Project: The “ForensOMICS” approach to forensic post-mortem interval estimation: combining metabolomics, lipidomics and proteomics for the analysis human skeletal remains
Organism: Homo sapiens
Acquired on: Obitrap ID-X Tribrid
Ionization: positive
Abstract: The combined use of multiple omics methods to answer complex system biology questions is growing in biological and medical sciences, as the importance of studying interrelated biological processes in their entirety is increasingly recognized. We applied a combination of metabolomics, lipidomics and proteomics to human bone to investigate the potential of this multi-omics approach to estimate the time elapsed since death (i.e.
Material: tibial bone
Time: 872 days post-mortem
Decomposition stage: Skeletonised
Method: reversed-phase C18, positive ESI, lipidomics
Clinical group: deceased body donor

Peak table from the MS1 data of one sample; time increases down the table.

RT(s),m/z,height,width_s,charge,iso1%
548,932.1371,9.4e5,8,-,-
548,837.0904,9.3e5,17,-,-
548,1142.8252,7.6e5,10,-,-
548,775.6059,7.6e5,2,-,-
548,713.0093,7.1e5,5,-,-
548,842.0254,6.3e5,5,-,-
548,933.7138,6.2e5,6,-,-
549,728.6399,2.4e6,5,1,51
549,816.6727,2.2e6,13,-,-
549,788.6412,1.2e6,6,-,-
549,595.5293,6.7e5,3,-,-
549,759.6109,1.7e6,12,-,-
550,854.7059,2.8e6,17,-,-
550,827.7014,1.9e6,6,1,67
550,909.6221,1.2e6,15,-,-
550,1015.7995,9.1e5,25,-,-
550,643.5273,2.4e6,6,1,45
551,880.7195,1.4e6,17,-,-
551,509.3839,9.2e5,3,-,-
551,638.9730,8.9e5,30,-,-
551,760.6147,7.6e5,14,1,76
551,666.6031,1.0e6,4,-,-
551,737.6262,8.7e5,4,-,-
551,890.7052,7.1e5,3,-,-
552,837.0900,1.5e6,3,-,-
552,855.7089,1.2e6,12,-,-
552,1170.8557,1.2e6,9,-,-
552,841.5230,1.1e6,4,-,-
552,621.5450,1.0e6,6,-,-
552,735.0226,7.6e5,17,-,-
552,628.4636,7.5e5,3,-,-
552,931.6348,7.2e5,14,-,-
552,888.6124,7.1e5,4,-,-
552,834.6140,6.9e5,12,-,-
552,776.5732,6.5e5,9,-,-
552,601.4699,6.4e5,20,-,-
553,842.6979,1.6e6,18,-,-
553,902.6282,1.6e6,5,-,-
553,816.7035,1.5e6,4,-,-
553,921.6898,9.7e5,10,-,-
553,866.5999,9.0e5,9,-,-
553,820.0119,8.2e5,6,-,-
553,584.4369,7.6e5,4,-,-
553,580.4294,6.9e5,4,-,-
553,871.7373,2.6e6,21,-,-
553,968.1655,1.0e6,8,-,-
553,584.4731,8.2e5,13,-,-
553,729.5930,7.6e5,7,-,-
553,664.4592,6.7e5,2,-,-
554,924.1393,2.1e6,12,-,-
554,1140.8184,2.0e6,4,-,-
554,941.7036,1.9e6,12,-,-
554,996.8025,1.9e6,14,1,66
554,698.6078,1.1e6,4,-,-
554,869.6847,7.0e5,7,-,-
554,870.7307,2.2e6,16,-,-
554,753.9731,8.3e5,7,-,-
554,1001.7616,7.9e5,10,-,-
554,977.7410,6.4e5,9,-,-
555,789.6830,2.8e6,5,1,45
555,1022.8222,1.5e6,14,-,-
555,859.1031,8.1e5,8,-,-
555,916.7658,7.2e5,10,-,-
555,1003.7621,6.6e5,10,-,-
555,1050.8524,7.9e5,17,-,-
555,1018.8245,7.8e5,28,-,-
556,969.8128,3.0e6,21,1,39
556,817.6429,9.4e5,18,-,-
556,757.0356,7.1e5,10,-,-
556,862.7123,1.6e6,21,-,-
556,845.7175,9.9e5,14,-,-
556,602.5872,8.4e5,2,-,-
556,578.4131,6.7e5,7,-,-
557,578.5866,1.6e6,4,1,52
557,1024.8319,8.9e5,9,-,-
557,568.7353,7.5e5,3,-,-
558,900.7756,8.3e5,5,-,-
558,703.5398,7.7e5,7,-,-
558,814.6611,7.5e5,4,-,-
558,990.1793,6.8e5,6,-,-
558,863.7163,9.7e5,17,-,-
559,576.5714,1.8e6,5,1,40
559,563.7372,6.1e5,4,-,-
559,628.6026,2.4e6,6,1,46
559,1023.8257,1.2e6,15,-,-
559,1032.8030,6.4e5,7,-,-
560,1136.8014,8.4e5,5,-,-
560,552.3518,7.1e5,6,-,-
560,597.7511,6.1e5,11,-,-
561,829.6524,1.1e6,10,-,-
561,771.6520,7.7e5,4,-,-
561,891.7472,6.9e5,10,-,-
561,645.4977,6.0e5,7,-,-
562,835.6842,2.7e6,14,-,-
562,942.7383,2.7e6,10,-,-
562,856.7035,2.1e6,10,1,51
562,1010.8521,8.0e5,14,-,-
562,538.0113,7.2e5,6,-,-
562,774.6262,6.5e5,6,-,-
562,779.0479,6.0e5,3,-,-
562,664.4592,5.8e5,9,-,-
562,583.0758,1.3e6,11,-,-
562,1038.7770,7.0e5,11,-,-
563,602.5871,1.2e6,5,-,-
563,740.6032,8.4e5,10,-,-
563,668.9838,7.4e5,5,-,-
563,883.7745,6.4e5,4,-,-
564,690.9961,9.0e5,9,-,-
564,783.6106,7.9e5,4,-,-
564,884.7381,7.4e5,6,-,-
564,1003.8351,5.7e5,7,-,-
565,713.0099,7.5e5,11,-,-
565,756.6310,7.0e5,4,-,-
565,983.8282,1.3e6,16,-,-
565,483.8789,6.5e5,12,-,-
565,598.0857,5.8e5,9,-,-
566,959.7526,1.1e6,13,-,-
566,467.3739,7.2e5,5,-,-
566,932.1362,6.5e5,10,-,-
566,855.7447,9.4e5,11,-,-
566,593.0880,8.0e5,8,-,-
566,1019.8296,6.2e5,11,-,-
567,883.6981,2.8e6,21,1,63
567,771.6104,2.3e6,10,-,-
567,796.6944,1.8e6,8,-,-
567,887.7323,1.8e6,15,1,78
567,985.7662,1.6e6,13,-,-
567,769.6697,1.5e6,11,-,-
567,857.6818,1.4e6,4,-,-
567,775.6442,1.4e6,4,-,-
567,549.0621,9.4e5,24,-,-
567,665.7969,7.7e5,3,3,115
567,815.6747,6.7e5,4,-,-
567,599.3800,6.5e5,5,-,-
567,881.1146,5.6e5,4,-,-
567,855.6673,2.8e6,11,-,-
567,773.6646,7.2e5,7,-,-
567,783.6899,6.0e5,6,-,-
568,797.6256,2.2e6,12,1,59
568,823.6414,8.0e5,5,-,-
568,491.8762,6.9e5,42,-,-
568,814.6621,6.3e5,7,-,-
568,891.7498,5.6e5,3,-,-
569,856.6705,1.3e6,9,-,-
569,563.7374,7.6e5,10,-,-
569,523.3354,6.1e5,6,-,-
569,534.0525,1.4e6,18,-,-
569,616.9598,8.1e5,15,-,-
569,745.5893,6.4e5,9,-,-
570,837.6983,1.8e6,6,-,-
570,770.6495,1.0e6,5,-,-
570,812.6920,7.4e5,7,-,-
570,1170.8547,6.4e5,6,-,-
570,832.2404,6.3e5,3,-,-
571,578.0784,2.0e6,11,-,-
571,787.6439,1.4e6,4,1,64
571,967.8400,9.8e5,4,-,-
571,524.7088,8.2e5,21,-,-
571,1011.7823,8.1e5,21,-,-
571,994.7459,6.8e5,4,-,-
572,912.7850,1.3e6,7,1,56
572,493.3893,1.0e6,10,-,-
572,496.3848,6.3e5,8,-,-
572,554.0595,9.5e5,22,-,-
572,598.0853,7.3e5,6,-,-
573,908.7021,1.7e6,14,-,-
573,799.6818,2.4e6,12,1,50
573,974.7490,2.1e6,4,1,64
573,580.4296,1.2e6,41,-,-
573,813.6590,1.1e6,24,-,-
573,1048.8362,8.2e5,10,-,-
573,628.4627,7.9e5,11,-,-
573,977.7391,7.3e5,11,-,-
573,668.9836,6.4e5,14,-,-
573,665.9209,6.4e5,10,-,-
573,648.6286,6.0e5,4,-,-
574,943.7554,9.7e5,12,-,-
574,687.9338,7.0e5,9,-,-
574,593.0881,1.0e6,12,-,-
574,635.6168,7.6e5,5,-,-
574,483.8786,6.9e5,6,-,-
574,665.7963,6.3e5,4,-,-
574,703.5394,6.3e5,5,-,-
574,612.4267,5.9e5,17,3,128
574,601.4702,5.7e5,9,-,-
575,841.7162,1.4e6,3,1,63
576,1000.8144,1.8e6,39,-,-
576,999.8037,1.4e6,22,-,-
576,528.4065,1.1e6,22,-,-
576,738.6242,1.0e6,10,-,-
576,839.6752,8.9e5,24,-,-
576,773.6663,6.4e5,7,-,-
576,907.6979,2.9e6,16,-,-
576,992.8479,2.2e6,14,1,60
576,634.6134,2.0e6,5,-,-
576,966.8338,1.6e6,11,-,-
576,563.7373,8.0e5,22,-,-
576,680.5824,7.0e5,13,-,-
577,539.0497,1.3e6,12,-,-
577,969.7700,1.2e6,14,-,-
